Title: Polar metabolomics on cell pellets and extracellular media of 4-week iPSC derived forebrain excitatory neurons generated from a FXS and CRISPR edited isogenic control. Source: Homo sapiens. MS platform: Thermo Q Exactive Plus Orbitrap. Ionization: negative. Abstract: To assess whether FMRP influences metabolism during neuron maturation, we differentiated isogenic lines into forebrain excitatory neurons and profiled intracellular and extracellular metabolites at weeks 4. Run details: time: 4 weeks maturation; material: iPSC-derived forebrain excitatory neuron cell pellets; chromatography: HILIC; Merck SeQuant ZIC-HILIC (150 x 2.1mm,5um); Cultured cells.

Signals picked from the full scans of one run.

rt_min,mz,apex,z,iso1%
2.26,443.172,6.8e4,-,-
2.28,234.114,4.3e5,-,-
2.28,343.132,7.9e4,-,-
2.28,269.104,6.9e4,-,-
2.28,465.146,7.7e4,1,21
2.30,147.084,4.6e5,-,-
2.30,200.115,1.0e5,-,-
2.30,167.143,7.6e4,-,-
2.30,343.213,7.4e4,-,-
2.30,224.129,6.2e4,-,-
2.32,200.129,1.6e5,-,-
2.32,212.075,1.5e5,-,-
2.32,227.108,9.4e4,-,-
2.32,228.124,7.7e4,-,-
2.33,431.135,7.5e4,1,19
2.35,159.084,3.1e5,-,-
2.35,307.134,2.6e5,-,-
2.35,226.181,9.7e4,-,-
2.35,193.050,9.5e4,-,-
2.35,201.149,7.6e4,-,-
2.35,222.113,6.6e4,-,-
2.35,227.048,5.5e4,-,-
2.35,415.141,3.2e5,1,27
2.35,391.286,2.5e5,1,28
2.35,556.216,7.3e4,-,-
2.35,341.281,5.9e4,-,-
2.37,201.113,3.2e5,-,-
2.37,185.118,2.7e5,-,-
2.37,228.160,2.4e5,-,-
2.37,141.091,2.3e5,-,-
2.37,229.108,2.2e5,-,-
2.37,267.124,1.7e5,1,11
2.37,183.102,1.6e5,-,-
2.37,245.140,1.5e5,-,-
2.37,257.140,1.5e5,-,-
2.37,215.048,1.2e5,-,-
2.37,213.113,1.1e5,-,-
2.37,259.155,9.8e4,-,-
2.37,238.109,8.7e4,-,-
2.37,338.049,6.3e4,-,-
2.37,316.213,6.2e4,-,-
2.37,331.177,6.1e4,-,-
2.37,315.145,5.8e4,-,-
2.37,277.156,5.7e4,-,-
2.38,241.108,2.2e5,-,-
2.38,271.119,1.1e5,-,-
2.38,267.088,5.7e4,-,-
2.40,127.075,4.5e5,-,-
2.40,187.097,3.5e5,-,-
2.40,360.240,3.3e5,1,17
2.40,199.097,3.0e5,-,-
2.40,522.192,2.5e5,1,35
2.40,277.613,2.4e5,2,38
2.40,447.130,2.4e5,1,23
2.40,173.118,2.2e5,-,-
2.40,181.086,2.0e5,-,-
2.40,153.091,1.6e5,-,-
2.40,243.124,1.6e5,-,-
2.40,187.133,1.5e5,-,-
2.40,261.600,1.5e5,2,44
2.40,242.566,1.5e5,-,-
2.40,179.071,1.4e5,-,-
2.40,211.097,1.4e5,-,-
2.40,186.113,1.3e5,-,-
2.40,167.071,1.2e5,-,-
2.40,315.182,1.2e5,-,-
2.40,125.060,1.1e5,-,-
2.40,125.096,1.1e5,-,-
2.40,431.229,1.0e5,-,-
2.40,281.103,1.0e5,-,-
2.40,253.108,9.8e4,-,-
2.40,272.089,8.8e4,-,-
2.40,253.072,8.7e4,-,-
2.40,275.150,8.6e4,-,-
2.40,231.124,8.3e4,-,-
2.40,214.109,7.9e4,-,-
2.40,289.130,7.9e4,-,-
2.40,283.083,7.8e4,-,-
2.40,270.606,7.7e4,-,-
2.40,229.156,7.3e4,-,-
2.40,261.098,7.1e4,-,-
2.40,548.193,7.0e4,-,-
2.40,300.182,6.7e4,-,-
2.40,268.120,6.6e4,-,-
2.40,239.092,6.3e4,-,-
2.40,251.092,5.9e4,-,-
2.40,486.140,3.4e5,1,20
2.40,586.245,2.5e5,1,37
2.40,259.119,1.9e5,-,-
2.40,309.102,1.5e5,-,-
2.40,261.135,1.5e5,-,-
2.40,243.160,1.0e5,-,-
2.40,306.077,1.0e5,-,-
2.40,530.219,9.5e4,1,25
2.40,570.193,8.9e4,-,-
2.40,229.072,7.7e4,-,-
2.40,337.116,6.6e4,-,-
2.42,215.092,4.7e5,-,-
2.42,202.108,4.2e5,-,-
2.42,157.086,3.8e5,-,-
2.42,207.012,3.1e5,-,-
2.42,185.027,2.9e5,-,-
2.42,145.086,2.3e5,-,-
2.42,195.066,1.9e5,-,-
2.42,169.086,1.8e5,-,-
2.42,572.229,1.6e5,1,26
2.42,213.077,1.4e5,-,-
2.42,97.028,1.4e5,-,-
2.42,154.086,1.3e5,-,-
2.42,175.097,1.2e5,-,-
2.42,192.066,1.2e5,-,-
2.42,197.082,1.2e5,-,-
2.42,357.062,1.1e5,-,-
2.42,245.103,1.1e5,-,-
2.42,153.055,1.1e5,-,-
2.42,159.102,1.1e5,-,-
2.42,257.103,1.1e5,-,-
2.42,217.108,1.0e5,-,-
2.42,91.054,1.0e5,-,-
2.42,243.088,9.4e4,-,-
2.42,145.122,9.3e4,-,-
2.42,277.130,9.3e4,-,-
2.42,233.103,9.2e4,-,-
2.42,127.039,9.1e4,-,-
2.42,103.039,8.2e4,-,-
2.42,366.215,7.7e4,-,-
2.42,297.135,6.5e4,-,-
2.42,287.114,6.0e4,-,-
2.42,291.145,5.5e4,-,-
2.42,540.203,9.3e4,1,45
2.44,180.033,4.4e5,-,-
2.44,163.039,4.0e5,-,-
2.44,299.114,3.9e5,1,18
2.44,164.890,3.8e5,-,-
2.44,172.991,1.3e5,-,-
2.44,197.049,1.2e5,-,-
2.44,231.088,1.1e5,-,-
2.44,222.897,1.1e5,-,-
2.44,172.043,6.9e4,-,-
2.45,319.096,1.2e5,1,12
2.47,196.010,3.5e5,-,-
2.47,420.070,2.3e5,-,-
2.47,151.039,1.6e5,-,-
2.47,169.051,1.6e5,-,-
2.47,160.062,1.3e5,-,-
2.47,132.019,1.1e5,-,-
2.47,137.060,9.2e4,-,-
2.47,117.045,9.1e4,-,-
2.47,95.060,9.0e4,-,-
2.47,175.133,8.2e4,-,-
2.47,219.088,7.5e4,-,-
2.47,241.120,7.4e4,-,-
2.47,398.109,6.0e4,-,-
2.47,227.140,5.8e4,-,-
2.47,591.227,7.2e4,1,29
2.47,233.096,6.8e4,-,-
2.49,151.076,3.2e5,-,-
2.49,146.024,2.7e5,-,-
2.49,228.089,2.0e5,-,-
2.49,158.035,1.9e5,-,-
2.49,205.073,1.6e5,-,-
2.49,155.036,1.5e5,-,-
2.49,335.091,1.5e5,-,-
2.49,200.057,1.4e5,-,-
2.49,151.062,1.4e5,-,-
2.49,178.062,1.3e5,-,-
2.49,241.084,1.3e5,-,-
2.49,148.062,1.2e5,-,-
2.49,172.051,1.2e5,-,-
2.49,229.084,1.2e5,-,-
2.49,177.041,1.1e5,-,-
2.49,226.073,1.1e5,-,-
2.49,135.019,1.1e5,-,-
2.49,111.044,1.1e5,-,-
2.49,141.066,1.1e5,-,-
2.49,180.077,1.0e5,-,-
2.49,149.035,1.0e5,-,-
2.49,185.046,1.0e5,-,-
2.49,217.072,9.9e4,-,-
2.49,215.056,9.8e4,-,-
2.49,143.035,9.7e4,-,-
2.49,115.029,9.6e4,-,-
2.49,212.005,9.5e4,-,-
2.49,267.101,9.1e4,-,-
2.49,147.055,8.9e4,-,-
2.49,223.074,8.8e4,-,-
2.49,92.032,8.6e4,-,-
2.49,226.109,8.6e4,-,-
2.49,207.088,8.3e4,-,-
2.49,253.085,8.3e4,-,-
2.49,252.101,8.1e4,-,-
2.49,244.084,8.1e4,-,-
2.49,218.068,7.8e4,-,-
2.49,153.066,7.4e4,-,-
2.49,149.071,7.4e4,-,-
2.49,232.084,7.3e4,-,-
2.49,230.068,7.3e4,-,-
2.49,264.101,7.1e4,-,-
2.49,257.116,6.9e4,-,-
2.49,268.096,6.3e4,-,-
